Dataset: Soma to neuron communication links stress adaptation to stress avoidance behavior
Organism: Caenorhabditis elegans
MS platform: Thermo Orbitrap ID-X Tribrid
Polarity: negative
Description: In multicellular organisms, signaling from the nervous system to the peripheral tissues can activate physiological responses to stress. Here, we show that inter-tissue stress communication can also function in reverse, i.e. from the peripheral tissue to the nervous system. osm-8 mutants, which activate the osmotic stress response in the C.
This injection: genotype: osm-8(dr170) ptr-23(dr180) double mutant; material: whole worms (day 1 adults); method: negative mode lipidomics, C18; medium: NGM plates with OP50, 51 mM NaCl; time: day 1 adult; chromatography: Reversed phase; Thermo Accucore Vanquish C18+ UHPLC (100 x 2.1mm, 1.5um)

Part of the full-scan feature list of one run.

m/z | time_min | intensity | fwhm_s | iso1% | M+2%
539.271 | 1.16 | 7.9e4 | 27 | - | -
415.270 | 1.16 | 7.8e4 | 29 | - | -
455.264 | 1.16 | 7.5e4 | 29 | - | -
585.008 | 1.16 | 7.2e4 | 20 | - | -
291.160 | 1.16 | 7.1e4 | 21 | - | -
531.245 | 1.16 | 7.1e4 | 14 | - | -
435.260 | 1.16 | 7.1e4 | 17 | - | -
545.260 | 1.16 | 7.0e4 | 17 | - | -
381.009 | 1.16 | 7.0e4 | 37 | - | -
577.286 | 1.16 | 6.5e4 | 18 | - | -
451.255 | 1.16 | 6.5e4 | 20 | - | -
563.307 | 1.16 | 6.4e4 | 21 | - | -
535.233 | 1.19 | 3.4e5 | 12 | 47 | -
492.273 | 1.19 | 3.3e5 | 8 | 24 | -
391.197 | 1.19 | 3.2e5 | 15 | - | -
293.087 | 1.19 | 2.9e5 | 8 | - | -
387.202 | 1.19 | 2.8e5 | 17 | 22 | -
313.238 | 1.19 | 2.6e5 | 14 | - | -
435.223 | 1.19 | 2.6e5 | 14 | - | -
379.197 | 1.19 | 2.6e5 | 14 | - | -
419.192 | 1.19 | 2.5e5 | 11 | - | -
283.191 | 1.19 | 2.5e5 | 27 | - | -
461.239 | 1.19 | 2.4e5 | 15 | - | -
375.166 | 1.19 | 2.4e5 | 32 | - | -
377.181 | 1.19 | 2.4e5 | 11 | - | -
447.223 | 1.19 | 2.3e5 | 15 | - | -
395.192 | 1.19 | 2.2e5 | 14 | - | -
333.207 | 1.19 | 2.2e5 | 14 | - | -
445.244 | 1.19 | 2.1e5 | 9 | - | -
321.155 | 1.19 | 2.1e5 | 12 | - | -
255.124 | 1.19 | 2.0e5 | 47 | - | -
481.228 | 1.19 | 2.0e5 | 12 | - | -
327.217 | 1.19 | 2.0e5 | 15 | - | -
321.171 | 1.19 | 2.0e5 | 12 | - | -
327.254 | 1.19 | 2.0e5 | 21 | - | -
469.229 | 1.19 | 1.8e5 | 14 | - | -
405.213 | 1.19 | 1.8e5 | 18 | - | -
333.192 | 1.19 | 1.8e5 | 12 | - | -
403.233 | 1.19 | 1.7e5 | 18 | - | -
449.202 | 1.19 | 1.6e5 | 12 | - | -
